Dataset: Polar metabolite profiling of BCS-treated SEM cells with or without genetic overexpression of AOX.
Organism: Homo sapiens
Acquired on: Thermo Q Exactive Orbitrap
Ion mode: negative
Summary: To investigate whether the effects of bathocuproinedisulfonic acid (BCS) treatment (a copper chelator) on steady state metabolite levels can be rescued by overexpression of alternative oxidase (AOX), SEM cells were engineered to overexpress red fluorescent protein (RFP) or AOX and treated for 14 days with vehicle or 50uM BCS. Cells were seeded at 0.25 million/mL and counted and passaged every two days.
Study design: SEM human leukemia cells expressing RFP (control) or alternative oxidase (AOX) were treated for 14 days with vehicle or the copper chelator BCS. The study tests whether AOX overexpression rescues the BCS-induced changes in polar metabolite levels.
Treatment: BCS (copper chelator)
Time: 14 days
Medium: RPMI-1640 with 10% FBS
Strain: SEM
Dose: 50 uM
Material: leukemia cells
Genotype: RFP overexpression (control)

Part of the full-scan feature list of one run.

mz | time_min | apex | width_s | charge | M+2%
243.984 | 5.45 | 1.4e6 | 9 | - | -
257.864 | 5.47 | 2.0e6 | 4 | - | -
257.937 | 5.47 | 1.4e6 | 36 | - | -
306.985 | 5.47 | 3.9e8 | 102 | 1 | -
87.885 | 5.47 | 2.0e7 | 19 | - | -
309.984 | 5.47 | 5.7e6 | 73 | - | -
795.940 | 5.47 | 3.0e6 | 42 | - | -
94.996 | 5.47 | 3.0e6 | 12 | - | -
88.106 | 5.47 | 2.5e6 | 15 | - | -
234.985 | 5.47 | 2.1e6 | 9 | - | -
258.010 | 5.49 | 6.2e6 | 16 | - | -
258.026 | 5.49 | 1.4e6 | 17 | - | -
397.963 | 5.50 | 3.2e7 | 102 | - | -
151.981 | 5.50 | 7.1e6 | 97 | - | -
201.001 | 5.50 | 2.9e6 | 81 | - | -
352.980 | 5.50 | 1.7e6 | 10 | - | -
199.010 | 5.52 | 1.2e7 | 108 | - | -
794.939 | 5.52 | 1.0e7 | 64 | - | -
394.930 | 5.52 | 7.3e6 | 91 | - | -
98.743 | 5.52 | 5.2e6 | 102 | - | -
106.996 | 5.52 | 2.8e6 | 9 | - | -
246.985 | 5.52 | 1.6e6 | 8 | - | -
260.980 | 5.55 | 2.8e7 | 52 | - | -
110.991 | 5.55 | 2.7e7 | 26 | - | -
394.944 | 5.55 | 1.9e7 | 91 | - | -
139.989 | 5.55 | 1.8e7 | 19 | - | -
394.992 | 5.55 | 1.5e7 | 100 | - | -
257.970 | 5.55 | 1.2e7 | 13 | - | -
395.173 | 5.55 | 5.7e6 | 11 | - | -
308.990 | 5.55 | 5.1e6 | 88 | - | -
307.003 | 5.55 | 2.9e6 | 7 | - | -
108.003 | 5.55 | 1.7e6 | 20 | - | -
395.926 | 5.56 | 1.9e6 | 69 | - | -
791.944 | 5.57 | 1.6e8 | 64 | - | -
231.990 | 5.57 | 2.1e7 | 101 | - | -
260.987 | 5.57 | 2.1e7 | 105 | - | -
87.996 | 5.57 | 6.1e6 | 12 | - | -
306.967 | 5.57 | 3.8e6 | 6 | - | -
232.986 | 5.57 | 3.3e6 | 6 | - | -
151.993 | 5.57 | 1.6e6 | 13 | - | -
228.008 | 5.57 | 1.6e6 | 29 | - | -
260.992 | 5.59 | 3.1e7 | 101 | - | -
307.022 | 5.59 | 1.9e6 | 105 | - | -
394.965 | 5.59 | 2.5e9 | 102 | 1 | 8
153.997 | 5.59 | 1.8e8 | 104 | - | -
169.992 | 5.59 | 1.3e8 | 110 | - | -
308.981 | 5.59 | 3.6e7 | 101 | - | -
261.980 | 5.59 | 1.9e7 | 104 | - | -
276.987 | 5.59 | 1.6e7 | 81 | - | -
213.992 | 5.59 | 9.9e6 | 105 | - | -
257.873 | 5.59 | 6.2e6 | 35 | - | -
394.756 | 5.59 | 5.8e6 | 9 | - | -
262.987 | 5.59 | 3.5e6 | 36 | - | -
88.107 | 5.59 | 2.5e6 | 12 | - | -
205.974 | 5.59 | 1.6e6 | 6 | - | -
174.002 | 5.59 | 1.4e6 | 13 | - | -
154.993 | 5.59 | 1.4e6 | 10 | - | -
790.942 | 5.62 | 4.3e8 | 66 | - | -
792.940 | 5.62 | 1.0e8 | 64 | 1 | -
230.981 | 5.62 | 6.7e6 | 6 | - | -
171.015 | 5.62 | 4.4e6 | 94 | - | -
94.996 | 5.62 | 3.2e6 | 7 | - | -
138.020 | 5.64 | 2.6e7 | 32 | 1 | -
394.938 | 5.64 | 1.9e7 | 102 | - | -
140.982 | 5.64 | 1.2e7 | 26 | - | -
204.979 | 5.64 | 5.4e6 | 102 | - | -
154.963 | 5.64 | 3.0e6 | 7 | - | -
153.988 | 5.64 | 2.3e6 | 6 | - | -
212.984 | 5.64 | 2.2e6 | 18 | - | -
112.987 | 5.64 | 1.5e6 | 7 | - | -
394.749 | 5.67 | 3.9e6 | 6 | - | -
214.995 | 5.67 | 1.5e6 | 12 | - | -
257.871 | 5.69 | 5.6e6 | 6 | - | -
352.981 | 5.72 | 1.7e6 | 7 | - | -
760.969 | 5.72 | 1.4e6 | 43 | - | -
228.012 | 5.74 | 2.7e7 | 10 | 1 | -
89.024 | 5.74 | 8.6e6 | 4 | - | -
272.002 | 5.74 | 8.2e6 | 9 | - | -
198.014 | 5.74 | 5.8e6 | 10 | 1 | -
269.039 | 5.76 | 4.2e6 | 14 | 1 | -
89.024 | 5.79 | 1.5e7 | 10 | 1 | -
181.992 | 5.79 | 1.2e7 | 27 | - | -
138.002 | 5.79 | 6.1e6 | 22 | 1 | -
167.005 | 5.79 | 3.9e6 | 27 | 1 | -
255.233 | 5.81 | 3.0e6 | 83 | 1 | -
367.007 | 5.81 | 2.9e6 | 61 | - | -
80.965 | 5.81 | 2.6e6 | 15 | - | -
283.264 | 5.81 | 2.3e6 | 46 | 1 | -
94.980 | 5.81 | 2.0e6 | 24 | - | -
380.986 | 5.84 | 2.2e6 | 32 | 1 | 9
91.022 | 5.84 | 2.1e6 | 18 | - | -
759.973 | 5.91 | 2.3e6 | 52 | - | -
219.175 | 5.91 | 1.8e6 | 50 | 1 | -
129.019 | 5.96 | 7.1e6 | 10 | - | -
758.970 | 5.99 | 6.5e6 | 50 | - | -
137.104 | 5.99 | 2.3e6 | 21 | - | -
142.998 | 5.99 | 1.6e6 | 6 | - | -
99.009 | 5.99 | 1.5e6 | 9 | - | -
130.087 | 6.08 | 5.5e6 | 18 | - | -
137.104 | 6.08 | 2.9e6 | 7 | - | -
111.009 | 6.08 | 2.4e6 | 13 | - | -
129.019 | 6.11 | 1.1e7 | 28 | 1 | 1
99.009 | 6.13 | 2.8e6 | 9 | 1 | -
112.988 | 6.13 | 2.1e6 | 13 | - | -
391.033 | 6.16 | 2.5e6 | 24 | - | -
537.008 | 6.20 | 1.7e6 | 32 | 1 | -
233.030 | 6.21 | 3.3e6 | 39 | 1 | -
555.021 | 6.21 | 3.3e6 | 38 | - | -
362.993 | 6.31 | 3.7e7 | 62 | 1 | -
276.016 | 6.31 | 4.1e6 | 64 | - | -
275.013 | 6.43 | 3.3e7 | 64 | - | -
351.012 | 6.43 | 5.1e6 | 73 | 1 | 10
245.015 | 6.43 | 3.7e6 | 64 | - | -
726.996 | 6.46 | 7.9e6 | 37 | 1 | 15
277.009 | 6.46 | 1.4e6 | 64 | - | -
394.965 | 6.56 | 1.1e8 | 3 | 1 | -
257.981 | 6.56 | 3.2e7 | 3 | 1 | 14
306.985 | 6.56 | 1.2e7 | 3 | 1 | 9
364.990 | 6.56 | 6.4e6 | 56 | 1 | -
790.942 | 6.56 | 4.4e6 | 6 | 1 | 20
138.986 | 6.56 | 4.3e6 | 6 | - | -
229.986 | 6.56 | 2.1e6 | 3 | - | -
553.003 | 6.58 | 1.6e6 | 36 | 1 | -
129.019 | 6.68 | 4.3e6 | 8 | - | -
337.012 | 6.91 | 1.4e6 | 103 | - | -
173.009 | 7.06 | 8.0e6 | 27 | 1 | 1
142.999 | 7.06 | 1.8e6 | 12 | - | -
121.029 | 7.14 | 1.4e6 | 30 | - | -
364.991 | 7.16 | 1.2e8 | 9 | 1 | 8
128.035 | 7.16 | 2.2e7 | 9 | 1 | -
157.025 | 7.16 | 3.1e6 | 10 | 1 | -
321.001 | 7.16 | 3.0e6 | 9 | 1 | -
165.996 | 7.16 | 2.3e6 | 10 | 1 | 7
113.035 | 7.16 | 1.9e6 | 9 | - | -
172.025 | 7.19 | 2.0e6 | 9 | - | -
394.965 | 7.21 | 1.5e8 | 3 | 1 | 8
257.981 | 7.21 | 3.2e7 | 3 | 1 | 12
306.985 | 7.21 | 1.3e7 | 3 | 1 | 9
274.000 | 7.21 | 6.2e6 | 6 | 1 | 8
152.989 | 7.21 | 4.6e6 | 6 | 1 | -
138.986 | 7.21 | 4.0e6 | 6 | - | -
169.992 | 7.21 | 3.0e6 | 6 | - | -
229.986 | 7.21 | 2.8e6 | 3 | - | -
230.010 | 7.21 | 2.0e6 | 6 | 1 | 8
586.992 | 7.21 | 1.9e6 | 3 | 1 | 3
350.976 | 7.21 | 1.5e6 | 3 | - | -
390.036 | 7.23 | 3.2e6 | 7 | - | -
391.033 | 7.24 | 1.4e7 | 7 | 1 | 3
383.047 | 7.24 | 7.4e6 | 9 | 1 | 4
122.085 | 7.24 | 1.5e6 | 12 | - | -
191.020 | 7.26 | 3.0e7 | 12 | 1 | 2
129.019 | 7.26 | 1.9e7 | 13 | 1 | 1
335.017 | 7.26 | 1.6e7 | 107 | 1 | -
333.019 | 7.26 | 7.5e6 | 9 | 1 | -
289.029 | 7.26 | 3.2e6 | 9 | 1 | 4
99.009 | 7.26 | 1.6e6 | 7 | - | -
85.029 | 7.26 | 1.4e6 | 13 | - | -
181.992 | 7.29 | 1.9e6 | 30 | - | -
242.028 | 7.29 | 1.6e6 | 7 | 1 | 4
114.056 | 7.34 | 6.1e6 | 13 | 1 | -
394.965 | 7.38 | 4.5e8 | 3 | 1 | 12
257.982 | 7.38 | 1.6e8 | 3 | 1 | 5
306.985 | 7.38 | 6.6e7 | 3 | 1 | 8
260.991 | 7.38 | 1.0e7 | 3 | 1 | -
229.987 | 7.38 | 8.5e6 | 3 | - | -
350.975 | 7.38 | 5.7e6 | 3 | 1 | -
303.975 | 7.38 | 4.4e6 | 3 | - | -
275.979 | 7.38 | 4.3e6 | 3 | - | -
273.976 | 7.38 | 3.8e6 | 3 | - | -
426.937 | 7.38 | 3.3e6 | 3 | - | -
276.987 | 7.38 | 2.8e6 | 3 | - | -
261.979 | 7.38 | 2.3e6 | 3 | - | -
321.985 | 7.38 | 1.4e6 | 3 | - | -
138.986 | 7.39 | 1.1e7 | 6 | - | -
152.989 | 7.39 | 9.0e6 | 6 | - | -
169.992 | 7.39 | 6.4e6 | 6 | - | -
586.992 | 7.39 | 1.4e6 | 3 | 1 | 9
261.061 | 7.41 | 3.8e6 | 17 | 1 | 2
168.012 | 7.46 | 2.5e6 | 95 | - | -
105.019 | 7.46 | 2.1e6 | 14 | 1 | -
167.005 | 7.51 | 3.5e6 | 41 | - | -
190.094 | 7.54 | 2.8e6 | 14 | - | -
180.067 | 7.54 | 2.0e6 | 12 | 1 | -
394.965 | 7.59 | 9.2e7 | 3 | 1 | 8
257.981 | 7.59 | 4.6e7 | 3 | 1 | 9
306.985 | 7.59 | 9.3e6 | 3 | 1 | 8
152.989 | 7.59 | 7.9e6 | 6 | - | -
138.986 | 7.59 | 7.3e6 | 6 | - | -
169.992 | 7.59 | 5.3e6 | 6 | 1 | -
229.986 | 7.59 | 5.1e6 | 3 | - | -
350.975 | 7.59 | 2.7e6 | 4 | - | -
91.022 | 7.59 | 2.0e6 | 53 | - | -
94.980 | 7.64 | 2.7e6 | 27 | - | -
257.981 | 7.71 | 3.0e6 | 3 | 1 | 11
394.965 | 7.81 | 2.6e7 | 3 | 1 | 8
257.981 | 7.81 | 3.9e6 | 3 | 1 | 17
306.985 | 7.81 | 2.8e6 | 3 | 1 | 9
394.965 | 7.91 | 4.1e7 | 3 | 1 | 8
257.981 | 7.91 | 8.3e6 | 3 | 1 | 11
306.985 | 7.91 | 3.4e6 | 3 | 1 | 7
219.175 | 7.91 | 1.7e6 | 56 | - | -
130.014 | 7.94 | 3.3e6 | 23 | - | -
363.038 | 7.96 | 3.6e6 | 17 | 1 | 2
99.009 | 7.96 | 1.6e6 | 42 | - | -
381.048 | 7.99 | 1.9e6 | 14 | 1 | -
394.965 | 8.02 | 2.0e7 | 3 | 1 | 8
257.981 | 8.02 | 2.4e6 | 3 | 1 | 12
306.985 | 8.02 | 1.8e6 | 3 | 1 | 7
94.980 | 8.04 | 2.8e6 | 20 | - | -
135.030 | 8.04 | 2.1e6 | 20 | - | -
99.009 | 8.07 | 2.3e6 | 6 | - | -
335.022 | 8.11 | 2.1e6 | 5 | - | -
163.025 | 8.14 | 7.7e7 | 12 | 1 | 1
335.042 | 8.14 | 2.1e7 | 9 | 1 | 2
103.004 | 8.14 | 1.9e7 | 12 | 1 | 1
355.052 | 8.14 | 5.5e6 | 13 | 1 | 3
337.058 | 8.14 | 5.4e6 | 6 | 1 | -
334.047 | 8.14 | 5.2e6 | 9 | - | -
308.051 | 8.16 | 1.7e6 | 9 | - | -
94.980 | 8.17 | 2.0e6 | 18 | - | -
307.048 | 8.19 | 2.0e7 | 9 | - | -
165.040 | 8.19 | 1.8e7 | 10 | 1 | 1
306.051 | 8.19 | 5.5e6 | 9 | - | -
309.063 | 8.19 | 4.8e6 | 8 | 1 | 2
135.030 | 8.22 | 7.7e7 | 9 | 1 | 1
327.057 | 8.22 | 4.1e6 | 9 | 1 | 5
96.970 | 8.22 | 3.6e6 | 14 | - | -
111.009 | 8.22 | 2.4e6 | 53 | - | -
279.053 | 8.24 | 2.4e7 | 6 | 1 | 2
245.043 | 8.24 | 6.3e6 | 9 | 1 | -
278.056 | 8.24 | 5.7e6 | 6 | - | -
316.991 | 8.26 | 1.6e6 | 10 | 1 | 9
173.009 | 8.27 | 8.7e6 | 27 | 1 | 2
320.998 | 8.27 | 4.4e6 | 9 | 1 | 9
226.012 | 8.27 | 2.3e6 | 23 | 1 | 31
226.996 | 8.29 | 4.2e7 | 13 | 1 | 34
142.999 | 8.29 | 1.0e7 | 16 | 1 | -
208.986 | 8.29 | 6.5e6 | 22 | 1 | 32
99.009 | 8.29 | 5.2e6 | 21 | 1 | -
87.009 | 8.29 | 3.0e6 | 7 | - | -
147.030 | 8.32 | 3.4e6 | 68 | - | -
88.040 | 8.32 | 1.5e6 | 7 | - | -
214.996 | 8.34 | 3.1e6 | 9 | 1 | 30
145.014 | 8.37 | 3.0e8 | 10 | 1 | 1
190.036 | 8.37 | 1.2e7 | 14 | 1 | -
115.003 | 8.37 | 8.6e6 | 9 | 1 | -
174.041 | 8.37 | 3.5e6 | 17 | 1 | -
180.991 | 8.37 | 2.6e6 | 10 | - | -
291.035 | 8.37 | 2.6e6 | 7 | 1 | 2
161.009 | 8.37 | 2.3e6 | 10 | 1 | -
129.019 | 8.39 | 1.1e7 | 55 | - | -
96.970 | 8.39 | 4.4e6 | 14 | - | -
391.032 | 8.39 | 2.8e6 | 9 | 1 | 4
337.041 | 8.39 | 2.4e6 | 7 | 1 | 4
383.047 | 8.39 | 2.1e6 | 8 | 1 | 3
98.967 | 8.39 | 1.8e6 | 24 | - | -
88.004 | 8.42 | 1.4e6 | 17 | - | -
139.984 | 8.57 | 2.2e6 | 14 | 1 | 9
91.022 | 8.59 | 2.5e6 | 35 | 1 | 2
195.051 | 8.69 | 3.8e6 | 11 | 1 | -
165.040 | 8.72 | 2.5e7 | 12 | 1 | 1
339.074 | 8.72 | 6.8e6 | 7 | 1 | 3
94.980 | 8.72 | 3.5e6 | 21 | - | -
365.053 | 8.72 | 3.3e6 | 12 | 1 | -
338.078 | 8.72 | 1.7e6 | 7 | - | -
89.024 | 8.72 | 1.7e6 | 59 | 1 | -
168.012 | 8.77 | 4.9e6 | 13 | 1 | 4
130.051 | 8.79 | 2.4e6 | 9 | 1 | -
331.072 | 8.81 | 5.8e6 | 18 | - | -
94.980 | 8.82 | 3.6e6 | 7 | - | -
191.020 | 8.89 | 1.8e7 | 13 | 1 | 2
101.024 | 8.89 | 1.9e6 | 37 | - | -
119.035 | 8.89 | 1.4e6 | 9 | - | -
367.052 | 8.91 | 9.5e6 | 9 | 1 | 4
375.038 | 8.91 | 4.9e6 | 4 | 1 | 3
393.048 | 8.91 | 1.8e6 | 6 | 1 | 3
664.119 | 8.91 | 1.5e6 | 10 | - | -
189.004 | 8.92 | 2.1e6 | 12 | - | -
374.042 | 8.92 | 1.6e6 | 10 | - | -
365.036 | 8.92 | 1.6e6 | 7 | 1 | -
117.019 | 8.92 | 1.5e6 | 15 | - | -
229.976 | 8.92 | 1.5e6 | 10 | 1 | -
177.029 | 8.94 | 2.3e7 | 6 | - | -
71.013 | 8.94 | 1.6e6 | 6 | - | -
360.046 | 8.97 | 3.8e6 | 35 | - | -
406.009 | 8.99 | 2.5e6 | 16 | - | -
124.007 | 8.99 | 1.6e7 | 10 | - | -
174.017 | 8.99 | 6.3e6 | 29 | - | -
300.040 | 8.99 | 6.0e6 | 11 | - | -
86.000 | 8.99 | 1.7e6 | 7 | - | -
175.019 | 9.02 | 8.9e7 | 6 | - | -
175.017 | 9.02 | 3.4e7 | 6 | - | -
175.014 | 9.02 | 1.1e7 | 4 | - | -
87.009 | 9.04 | 1.9e7 | 9 | 1 | -
71.014 | 9.04 | 3.2e6 | 6 | - | -
175.031 | 9.07 | 7.2e7 | 4 | - | -
175.035 | 9.07 | 1.5e7 | 16 | - | -
85.029 | 9.07 | 2.4e6 | 34 | - | -
112.988 | 9.07 | 1.9e6 | 59 | - | -
175.033 | 9.09 | 3.2e7 | 22 | - | -
394.965 | 9.09 | 8.7e6 | 3 | - | -
113.024 | 9.09 | 4.9e6 | 29 | - | -
87.009 | 9.11 | 1.9e7 | 4 | - | -
175.086 | 9.11 | 1.1e7 | 19 | - | -
353.061 | 9.11 | 2.6e6 | 26 | 1 | -
115.003 | 9.14 | 8.1e7 | 28 | 1 | -
86.000 | 9.14 | 2.3e6 | 9 | - | -
131.035 | 9.14 | 1.5e6 | 28 | - | -
175.025 | 9.16 | 3.3e9 | 28 | 1 | 1
351.057 | 9.18 | 8.5e7 | 26 | - | -
394.965 | 9.18 | 1.9e7 | 3 | 1 | -
87.009 | 9.19 | 1.8e7 | 15 | - | -
71.014 | 9.19 | 3.1e6 | 9 | - | -
257.981 | 9.19 | 2.3e6 | 4 | - | -
352.060 | 9.21 | 1.2e7 | 25 | - | -
174.961 | 9.21 | 8.5e6 | 9 | - | -
145.062 | 9.21 | 2.9e6 | 12 | - | -
175.017 | 9.24 | 2.2e7 | 15 | - | -
394.965 | 9.26 | 4.4e7 | 3 | 1 | 8
306.985 | 9.26 | 4.0e6 | 3 | 1 | 11
375.002 | 9.26 | 2.4e6 | 19 | - | -
838.140 | 9.26 | 2.4e6 | 12 | 1 | -
570.998 | 9.26 | 2.2e6 | 3 | 1 | -
175.018 | 9.29 | 2.0e7 | 6 | - | -
127.004 | 9.29 | 7.6e6 | 28 | - | -
373.039 | 9.29 | 5.7e6 | 30 | - | -
71.014 | 9.36 | 2.5e6 | 9 | - | -
359.043 | 9.38 | 2.7e7 | 35 | - | -
358.046 | 9.38 | 7.0e6 | 35 | - | -
111.009 | 9.38 | 3.6e6 | 32 | - | -
394.965 | 9.41 | 1.3e7 | 3 | 1 | 7
135.030 | 9.41 | 4.8e6 | 79 | 1 | -
406.008 | 9.43 | 2.4e6 | 7 | 1 | 3
229.976 | 9.43 | 1.5e6 | 6 | 1 | 1
385.062 | 9.48 | 3.5e6 | 26 | - | -
393.048 | 9.48 | 2.0e6 | 16 | 1 | 4
367.052 | 9.48 | 9.5e6 | 21 | 1 | 4
91.022 | 9.48 | 1.9e6 | 21 | - | -
94.980 | 9.53 | 3.0e6 | 7 | - | -
394.965 | 9.56 | 1.5e7 | 3 | 1 | 8
375.038 | 9.56 | 4.3e6 | 16 | 1 | -
391.032 | 9.56 | 1.6e6 | 16 | - | -
146.046 | 9.61 | 7.4e7 | 10 | 1 | 1
394.965 | 9.61 | 1.9e7 | 3 | 1 | 8
128.035 | 9.61 | 9.1e6 | 12 | 1 | -
147.049 | 9.61 | 4.1e6 | 10 | 1 | -
306.985 | 9.61 | 1.8e6 | 3 | 1 | -
257.981 | 9.61 | 1.7e6 | 3 | 1 | 19
214.048 | 9.61 | 1.7e6 | 10 | 1 | -
152.060 | 9.61 | 1.6e6 | 10 | - | -
277.943 | 9.63 | 1.7e6 | 12 | 1 | 8
174.041 | 9.71 | 6.2e6 | 10 | 1 | -
154.027 | 9.71 | 1.6e6 | 12 | - | -
94.980 | 9.73 | 2.7e6 | 10 | - | -
115.003 | 9.73 | 2.6e6 | 9 | - | -
96.969 | 9.76 | 5.1e6 | 13 | - | -
182.059 | 9.76 | 4.1e6 | 13 | 1 | -
244.059 | 9.76 | 2.7e6 | 10 | 1 | 1
394.965 | 9.78 | 2.7e7 | 3 | 1 | 8
257.981 | 9.78 | 3.1e6 | 3 | 1 | 16
306.985 | 9.78 | 2.5e6 | 3 | 1 | 8
137.041 | 9.78 | 1.4e6 | 10 | - | -
75.009 | 9.85 | 1.9e6 | 10 | - | -
111.009 | 9.88 | 2.0e6 | 7 | - | -
503.054 | 9.90 | 3.0e7 | 12 | 1 | 8
304.061 | 9.90 | 1.1e7 | 10 | 1 | 4
506.058 | 9.90 | 3.9e6 | 12 | 1 | 8
153.997 | 9.90 | 1.6e7 | 16 | 1 | 5
347.039 | 9.90 | 1.5e6 | 6 | 1 | -
171.006 | 9.93 | 2.1e7 | 10 | 1 | -
394.965 | 9.93 | 7.0e6 | 4 | 1 | 9
343.020 | 9.95 | 1.9e6 | 7 | 1 | 5
363.033 | 9.95 | 3.6e6 | 10 | 1 | -
381.044 | 9.97 | 1.7e6 | 10 | 1 | -
409.043 | 10.03 | 9.5e6 | 18 | 1 | 4
427.054 | 10.03 | 7.5e6 | 19 | - | -
391.032 | 10.03 | 3.4e6 | 21 | 1 | 4
94.980 | 10.03 | 3.0e6 | 10 | - | -
408.047 | 10.03 | 2.4e6 | 18 | - | -
426.057 | 10.03 | 1.9e6 | 18 | - | -
111.009 | 10.08 | 3.5e6 | 26 | - | -
383.047 | 10.08 | 2.2e6 | 18 | 1 | -
401.057 | 10.10 | 3.4e6 | 18 | 1 | 5
419.068 | 10.10 | 2.7e6 | 15 | 1 | 4
147.030 | 10.10 | 3.2e7 | 17 | 1 | 1
191.020 | 10.10 | 2.6e7 | 24 | 1 | 1
129.019 | 10.10 | 1.9e7 | 19 | 1 | 1
209.030 | 10.10 | 9.3e6 | 21 | 1 | -
117.019 | 10.10 | 7.3e6 | 11 | 1 | 1
426.022 | 10.10 | 5.1e6 | 12 | 1 | 4
99.009 | 10.10 | 2.8e6 | 34 | - | -
101.024 | 10.10 | 1.7e6 | 29 | 1 | -
365.054 | 10.10 | 1.4e6 | 11 | 1 | -
606.074 | 10.18 | 3.2e6 | 11 | 1 | 6
94.980 | 10.23 | 3.5e6 | 33 | - | -
245.971 | 10.28 | 1.4e6 | 14 | 1 | 6
394.965 | 10.30 | 3.6e6 | 5 | 1 | 9
75.009 | 10.33 | 2.7e6 | 17 | 1 | -
145.014 | 10.33 | 2.1e6 | 15 | 1 | -
163.025 | 10.36 | 3.6e6 | 12 | 1 | 1
